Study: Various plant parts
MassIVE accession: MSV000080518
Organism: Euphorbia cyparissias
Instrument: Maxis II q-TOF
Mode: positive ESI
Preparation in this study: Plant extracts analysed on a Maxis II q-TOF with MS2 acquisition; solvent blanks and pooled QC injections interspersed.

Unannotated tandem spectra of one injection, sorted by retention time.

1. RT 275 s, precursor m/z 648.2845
#Product m/z	Relative
327.157	1.000
105.033	0.595
281.152	0.447
309.148	0.446
163.074	0.383
191.068	0.375
449.200	0.241
311.163	0.214
213.126	0.204
329.174	0.203
299.166	0.191
267.133	0.173
285.148	0.172
293.153	0.170

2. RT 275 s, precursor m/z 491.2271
#Product m/z	Relative
457.375	1.000
457.348	0.814
491.222	0.466
456.354	0.417
201.161	0.393
197.130	0.390
313.182	0.364
473.376	0.317
283.162	0.307
125.094	0.298
203.177	0.298
229.081	0.290
439.363	0.283
249.177	0.281

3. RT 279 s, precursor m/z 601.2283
#Product m/z	Relative
124.043	1.000
279.167	0.944
201.054	0.814
173.129	0.576
269.186	0.564
311.159	0.548
191.071	0.545
341.141	0.483
438.228	0.452
541.262	0.410
161.099	0.396
197.133	0.393
135.118	0.348
157.097	0.348

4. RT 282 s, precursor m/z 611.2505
#Product m/z	Relative
311.163	1.000
283.167	0.825
371.180	0.686
187.078	0.547
312.168	0.469
205.096	0.456
293.154	0.443
301.178	0.431
95.087	0.375
329.181	0.372
159.080	0.339
247.096	0.310
284.171	0.298
265.160	0.285

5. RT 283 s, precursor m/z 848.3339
#Product m/z	Relative
686.275	1.000
626.258	0.983
608.243	0.921
552.223	0.918
612.244	0.897
124.037	0.697
492.208	0.696
534.210	0.469
309.150	0.453
327.162	0.393
369.165	0.338
566.242	0.329
687.294	0.326
510.210	0.324

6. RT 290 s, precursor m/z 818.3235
#Product m/z	Relative
568.216	1.000
656.260	0.756
758.302	0.497
698.277	0.440
508.191	0.332
578.243	0.288
657.268	0.251
638.267	0.245
596.240	0.231
124.037	0.213
526.205	0.208
448.171	0.178
550.204	0.173
759.304	0.171

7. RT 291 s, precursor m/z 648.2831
#Product m/z	Relative
327.158	1.000
309.147	0.535
105.032	0.326
281.150	0.290
163.074	0.283
329.174	0.246
213.125	0.242
191.070	0.225
299.164	0.192
267.139	0.171
328.162	0.157
135.079	0.138
449.196	0.116
239.140	0.114

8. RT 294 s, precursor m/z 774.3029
#Product m/z	Relative
309.149	1.000
281.154	0.786
369.168	0.778
714.262	0.647
124.039	0.627
327.158	0.587
774.302	0.522
492.197	0.517
774.313	0.512
299.164	0.476
263.137	0.448
510.205	0.435
672.248	0.412
612.243	0.408

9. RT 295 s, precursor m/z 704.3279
#Product m/z	Relative
293.152	1.000
311.162	0.811
413.190	0.511
353.173	0.380
371.183	0.289
669.284	0.232
105.033	0.216
283.167	0.215
265.161	0.179
431.207	0.170
171.113	0.164
473.215	0.158
327.162	0.153
415.189	0.150

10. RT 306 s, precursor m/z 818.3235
#Product m/z	Relative
568.216	1.000
656.271	0.675
758.298	0.522
638.256	0.490
698.279	0.478
578.242	0.399
124.040	0.394
325.141	0.385
657.277	0.382
818.317	0.377
610.228	0.350
508.200	0.304
716.285	0.292
526.212	0.274

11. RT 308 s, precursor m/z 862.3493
#Product m/z	Relative
640.278	1.000
622.258	0.779
612.243	0.619
700.304	0.612
552.220	0.460
124.041	0.433
682.276	0.428
106.027	0.396
492.207	0.342
369.172	0.332
623.266	0.320
580.262	0.299
553.224	0.282
802.352	0.274

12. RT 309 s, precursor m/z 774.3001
#Product m/z	Relative
327.158	1.000
124.038	0.951
309.146	0.915
369.174	0.760
281.150	0.706
714.271	0.684
672.268	0.461
291.140	0.410
492.197	0.391
552.222	0.375
510.209	0.366
341.170	0.336
106.028	0.325
387.172	0.301

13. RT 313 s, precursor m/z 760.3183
#Product m/z	Relative
612.242	1.000
700.294	0.587
309.147	0.299
327.159	0.294
492.200	0.279
124.039	0.272
510.214	0.252
432.180	0.236
106.028	0.177
613.247	0.161
450.187	0.149
640.276	0.126
552.221	0.125
658.280	0.116

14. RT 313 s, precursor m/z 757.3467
#Product m/z	Relative
327.159	1.000
309.150	0.911
281.153	0.746
369.169	0.522
536.225	0.499
310.149	0.449
341.170	0.427
299.164	0.424
656.271	0.408
698.273	0.394
328.164	0.388
370.169	0.368
387.177	0.362
429.191	0.360

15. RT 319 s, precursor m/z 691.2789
#Product m/z	Relative
105.033	1.000
311.163	0.655
299.163	0.598
371.186	0.491
203.067	0.468
613.255	0.377
329.173	0.376
614.268	0.369
312.165	0.359
293.148	0.340
281.152	0.302
283.166	0.291
433.198	0.252
372.184	0.239

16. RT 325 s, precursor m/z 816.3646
#Product m/z	Relative
429.187	1.000
559.252	0.907
679.293	0.773
577.262	0.741
369.165	0.741
517.245	0.683
387.180	0.682
489.213	0.599
499.228	0.581
471.201	0.466
739.315	0.464
327.157	0.432
309.143	0.361
411.179	0.323

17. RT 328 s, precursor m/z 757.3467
#Product m/z	Relative
309.149	1.000
327.157	0.946
281.153	0.782
369.169	0.690
328.161	0.490
341.174	0.490
429.189	0.402
387.179	0.370
310.150	0.368
370.172	0.334
299.162	0.321
282.154	0.294
757.347	0.290
263.142	0.288

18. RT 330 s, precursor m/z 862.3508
#Product m/z	Relative
640.275	1.000
700.292	0.985
612.242	0.900
622.265	0.896
552.224	0.868
492.204	0.720
682.281	0.502
534.210	0.452
124.039	0.407
742.306	0.391
562.238	0.350
309.148	0.312
802.331	0.306
580.253	0.281

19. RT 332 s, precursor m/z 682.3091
#Product m/z	Relative
327.156	1.000
309.149	0.938
443.206	0.813
369.170	0.787
281.152	0.701
299.164	0.604
341.170	0.570
245.079	0.568
387.178	0.398
545.234	0.385
203.071	0.355
605.256	0.355
429.197	0.318
323.167	0.301

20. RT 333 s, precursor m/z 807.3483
#Product m/z	Relative
747.327	1.000
658.279	0.979
746.333	0.904
538.228	0.656
537.228	0.574
659.268	0.562
478.211	0.511
124.041	0.403
539.242	0.374
598.257	0.346
477.210	0.334
106.026	0.298
479.216	0.290
496.222	0.228

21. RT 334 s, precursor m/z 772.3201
#Product m/z	Relative
712.295	1.000
124.038	0.946
670.278	0.830
550.245	0.662
311.161	0.650
106.026	0.587
494.210	0.478
476.210	0.455
610.266	0.445
293.156	0.441
772.313	0.438
713.303	0.358
575.359	0.335
265.155	0.331

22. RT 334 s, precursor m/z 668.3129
#Product m/z	Relative
451.210	1.000
105.033	0.431
329.174	0.370
311.164	0.359
299.161	0.215
469.219	0.174
219.139	0.154
163.072	0.147
205.087	0.140
511.217	0.139
452.208	0.134
309.150	0.111
327.118	0.103
471.235	0.099

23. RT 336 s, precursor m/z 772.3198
#Product m/z	Relative
712.292	1.000
550.242	0.979
293.152	0.823
610.263	0.624
124.039	0.535
670.282	0.518
476.207	0.414
772.317	0.351
652.270	0.316
311.160	0.287
265.155	0.274
106.027	0.261
551.246	0.236
283.162	0.213

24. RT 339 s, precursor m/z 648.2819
#Product m/z	Relative
327.158	1.000
309.149	0.453
105.032	0.345
281.154	0.279
163.076	0.176
328.165	0.165
291.137	0.123
123.081	0.102
491.208	0.098
159.078	0.094
263.141	0.092
299.162	0.085
282.158	0.077
241.121	0.076

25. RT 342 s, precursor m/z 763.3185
#Product m/z	Relative
763.309	1.000
625.263	0.525
124.039	0.434
626.270	0.430
327.161	0.413
295.167	0.408
277.157	0.370
685.290	0.333
686.292	0.323
583.245	0.308
369.172	0.294
106.030	0.288
309.151	0.288
703.291	0.256

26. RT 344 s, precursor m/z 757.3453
#Product m/z	Relative
309.146	1.000
327.157	0.687
281.151	0.553
369.168	0.467
341.171	0.389
401.191	0.343
269.172	0.340
429.189	0.338
387.177	0.336
561.380	0.321
680.304	0.299
310.151	0.298
285.167	0.289
543.366	0.286

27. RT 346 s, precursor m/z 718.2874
#Product m/z	Relative
124.039	1.000
311.164	0.764
293.154	0.709
229.142	0.402
413.196	0.375
371.185	0.355
353.175	0.352
596.248	0.328
283.171	0.317
105.033	0.303
265.158	0.253
329.174	0.248
683.305	0.204
505.350	0.190

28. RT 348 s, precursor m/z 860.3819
#Product m/z	Relative
802.329	1.000
742.312	0.412
803.327	0.338
124.039	0.317
700.276	0.191
640.271	0.184
682.279	0.167
327.156	0.117
106.031	0.113
492.196	0.110
309.147	0.105
803.393	0.101
281.156	0.094
701.294	0.094

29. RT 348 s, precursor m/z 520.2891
#Product m/z	Relative
327.156	1.000
309.146	0.424
281.150	0.202
328.158	0.135
163.074	0.109
267.133	0.103
299.162	0.095
263.140	0.089
291.134	0.086
259.129	0.070
285.144	0.068
239.144	0.060
241.121	0.054
135.078	0.053

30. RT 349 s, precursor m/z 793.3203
#Product m/z	Relative
124.038	1.000
327.158	0.788
309.148	0.735
776.302	0.703
369.162	0.473
105.032	0.406
281.156	0.401
429.187	0.296
351.153	0.278
185.059	0.263
653.249	0.255
777.304	0.249
263.142	0.247
123.082	0.236

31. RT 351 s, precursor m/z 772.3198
#Product m/z	Relative
712.296	1.000
550.242	0.891
670.281	0.658
610.261	0.657
124.038	0.656
293.152	0.628
476.205	0.498
311.162	0.494
494.215	0.339
265.157	0.337
772.312	0.323
652.272	0.315
283.163	0.274
713.301	0.251

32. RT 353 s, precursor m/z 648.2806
#Product m/z	Relative
327.158	1.000
105.033	0.375
309.147	0.346
281.150	0.261
291.135	0.188
491.207	0.153
328.161	0.116
163.076	0.104
267.133	0.088
263.144	0.086
299.161	0.080
191.071	0.079
413.173	0.076
345.167	0.071

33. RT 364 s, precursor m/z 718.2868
#Product m/z	Relative
124.039	1.000
596.249	0.407
311.161	0.323
718.284	0.298
371.184	0.279
283.168	0.206
293.152	0.156
595.250	0.156
105.033	0.136
265.158	0.119
473.216	0.117
106.029	0.115
187.074	0.103
329.175	0.099

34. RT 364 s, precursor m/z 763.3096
#Product m/z	Relative
763.308	1.000
124.039	0.253
295.172	0.194
327.157	0.171
418.202	0.140
105.032	0.104
309.140	0.080
296.173	0.073
267.170	0.072
281.151	0.066
337.173	0.063
640.275	0.061
328.162	0.060
239.142	0.058

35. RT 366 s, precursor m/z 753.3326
#Product m/z	Relative
105.033	1.000
311.163	0.999
293.152	0.607
329.174	0.427
553.242	0.416
312.166	0.386
371.184	0.378
283.169	0.375
554.244	0.321
493.222	0.303
353.171	0.277
265.158	0.235
294.157	0.227
494.225	0.179

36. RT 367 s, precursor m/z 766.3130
#Product m/z	Relative
505.208	1.000
477.211	0.960
105.033	0.833
297.149	0.776
627.245	0.755
385.164	0.687
311.162	0.626
325.143	0.574
343.150	0.572
293.152	0.560
279.137	0.531
445.184	0.462
463.193	0.369
315.157	0.367

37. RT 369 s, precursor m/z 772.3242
#Product m/z	Relative
712.292	1.000
670.277	0.677
367.154	0.555
550.242	0.553
124.038	0.514
610.267	0.485
293.153	0.358
311.172	0.345
575.247	0.341
283.159	0.287
416.184	0.265
490.222	0.263
434.196	0.256
106.028	0.225

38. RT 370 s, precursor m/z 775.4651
#Product m/z	Relative
561.380	1.000
285.169	0.984
267.158	0.660
311.164	0.610
562.382	0.609
293.151	0.503
333.243	0.497
286.171	0.388
259.207	0.338
439.266	0.298
265.158	0.292
294.157	0.268
268.164	0.256
147.116	0.248

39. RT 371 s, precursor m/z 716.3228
#Product m/z	Relative
124.039	1.000
295.168	0.662
277.158	0.613
716.316	0.524
267.174	0.453
278.165	0.412
296.171	0.375
285.180	0.342
397.196	0.310
577.262	0.300
125.043	0.298
106.028	0.276
299.160	0.258
337.178	0.253

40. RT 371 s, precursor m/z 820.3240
#Product m/z	Relative
293.151	1.000
124.039	0.740
311.163	0.651
683.268	0.524
820.319	0.521
353.174	0.448
265.160	0.446
105.032	0.424
536.235	0.423
554.233	0.415
581.241	0.362
413.196	0.336
658.264	0.325
623.249	0.302

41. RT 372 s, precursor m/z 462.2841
#Product m/z	Relative
311.162	1.000
191.069	0.646
329.174	0.625
287.054	0.476
163.076	0.438
293.152	0.278
287.161	0.241
159.081	0.238
283.168	0.225
165.087	0.222
269.149	0.191
189.089	0.166
312.169	0.153
265.153	0.150

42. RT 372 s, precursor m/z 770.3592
#Product m/z	Relative
309.147	1.000
327.159	0.997
369.170	0.744
281.152	0.525
341.172	0.404
401.193	0.399
429.191	0.356
387.178	0.327
299.164	0.282
770.358	0.278
531.258	0.274
263.142	0.255
471.234	0.247
291.137	0.227

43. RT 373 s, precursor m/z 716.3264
#Product m/z	Relative
124.039	1.000
295.170	0.684
281.154	0.630
309.147	0.555
716.317	0.540
327.160	0.520
296.172	0.499
267.172	0.496
577.263	0.380
105.033	0.378
489.210	0.372
277.156	0.370
299.163	0.350
278.162	0.343

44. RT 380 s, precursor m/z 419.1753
#Product m/z	Relative
124.038	1.000
265.158	0.653
311.167	0.620
105.033	0.594
283.166	0.467
293.153	0.461
353.174	0.385
106.027	0.229
171.113	0.226
413.193	0.203
329.168	0.172
173.132	0.151
105.069	0.150
294.150	0.136

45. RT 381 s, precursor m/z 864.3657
#Product m/z	Relative
369.167	1.000
327.156	0.764
387.180	0.655
429.186	0.517
547.230	0.491
607.249	0.471
565.254	0.430
727.308	0.376
625.255	0.342
335.262	0.319
351.157	0.308
328.158	0.298
291.134	0.269
411.184	0.259

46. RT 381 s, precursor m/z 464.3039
#Product m/z	Relative
313.178	1.000
314.181	0.166
295.169	0.119
267.175	0.087
447.282	0.080
331.186	0.045
285.183	0.042
296.171	0.041
287.054	0.041

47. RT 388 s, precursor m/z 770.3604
#Product m/z	Relative
327.158	1.000
309.147	0.900
369.168	0.693
281.153	0.619
387.180	0.456
401.194	0.443
429.188	0.402
693.310	0.396
770.359	0.382
341.172	0.362
531.256	0.356
263.142	0.300
299.163	0.242
323.162	0.235

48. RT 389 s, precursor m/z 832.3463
#Product m/z	Relative
309.147	1.000
105.033	0.997
593.235	0.682
411.176	0.630
653.257	0.624
291.136	0.586
351.155	0.579
369.166	0.499
695.274	0.453
281.156	0.436
533.213	0.412
635.246	0.407
263.144	0.349
323.167	0.269

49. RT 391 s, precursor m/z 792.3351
#Product m/z	Relative
309.147	1.000
105.034	0.991
310.151	0.897
327.157	0.846
328.160	0.808
370.172	0.773
281.152	0.710
282.155	0.683
369.170	0.616
714.279	0.515
715.289	0.512
552.230	0.495
792.337	0.482
402.200	0.441

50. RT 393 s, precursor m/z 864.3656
#Product m/z	Relative
369.170	1.000
429.188	0.840
327.156	0.716
387.180	0.709
607.251	0.690
625.264	0.606
547.229	0.534
565.238	0.518
309.149	0.473
489.217	0.427
505.225	0.422
667.275	0.359
727.281	0.332
787.314	0.288

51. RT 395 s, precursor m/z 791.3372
#Product m/z	Relative
369.168	1.000
117.091	0.962
309.144	0.922
281.152	0.891
310.150	0.796
293.154	0.768
327.153	0.766
552.235	0.657
791.338	0.657
713.268	0.651
105.032	0.614
732.293	0.545
291.133	0.478
551.231	0.450

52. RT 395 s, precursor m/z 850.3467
#Product m/z	Relative
850.339	1.000
124.039	0.368
387.179	0.308
369.170	0.274
309.145	0.260
429.184	0.235
106.028	0.220
327.156	0.209
281.155	0.206
790.297	0.152
531.219	0.129
489.211	0.125
118.086	0.124
105.035	0.120

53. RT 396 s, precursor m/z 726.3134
#Product m/z	Relative
124.038	1.000
726.310	0.849
277.165	0.455
400.195	0.351
311.155	0.271
106.028	0.266
295.166	0.254
283.167	0.248
666.280	0.236
606.258	0.232
109.062	0.228
249.167	0.227
207.115	0.214
400.168	0.191

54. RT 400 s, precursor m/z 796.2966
#Product m/z	Relative
105.033	1.000
281.152	0.422
796.301	0.400
124.039	0.336
299.162	0.250
674.257	0.244
309.147	0.233
106.030	0.218
228.064	0.149
327.157	0.127
551.231	0.120
203.067	0.109
341.179	0.107
265.160	0.092

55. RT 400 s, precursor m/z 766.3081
#Product m/z	Relative
105.033	1.000
297.147	0.336
627.242	0.324
567.230	0.273
731.272	0.235
325.138	0.194
315.161	0.194
269.154	0.191
357.169	0.179
279.140	0.172
539.226	0.154
123.079	0.143
343.150	0.113
385.163	0.107

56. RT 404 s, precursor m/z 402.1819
#Product m/z	Relative
124.039	1.000
161.057	0.509
293.152	0.453
106.027	0.435
311.161	0.335
385.156	0.275
265.156	0.254
237.124	0.166
343.148	0.158
149.057	0.143
283.171	0.143
223.110	0.142
175.074	0.137
268.103	0.134

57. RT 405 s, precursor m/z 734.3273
#Product m/z	Relative
105.033	1.000
311.157	0.807
312.165	0.778
294.156	0.499
293.150	0.483
283.168	0.476
372.188	0.385
354.174	0.332
284.171	0.292
265.155	0.291
371.184	0.280
266.157	0.259
656.274	0.225
414.198	0.213

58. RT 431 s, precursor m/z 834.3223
#Product m/z	Relative
367.153	1.000
385.162	0.754
105.034	0.514
124.037	0.512
834.317	0.415
321.150	0.388
339.166	0.350
349.143	0.337
357.176	0.313
595.209	0.310
637.237	0.305
487.199	0.297
409.157	0.292
757.267	0.280

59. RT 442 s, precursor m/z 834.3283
#Product m/z	Relative
612.261	1.000
124.039	0.956
367.151	0.883
732.302	0.818
774.314	0.817
385.163	0.811
293.151	0.787
834.331	0.728
311.161	0.661
105.033	0.624
637.229	0.615
577.208	0.515
672.281	0.497
655.238	0.488

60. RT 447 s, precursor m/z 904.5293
#Product m/z	Relative
335.257	1.000
285.169	0.934
545.381	0.648
267.158	0.488
563.393	0.369
261.222	0.200
336.259	0.101
546.389	0.093
286.176	0.067
279.229	0.065
165.127	0.054
564.401	0.052
147.115	0.044
121.104	0.041
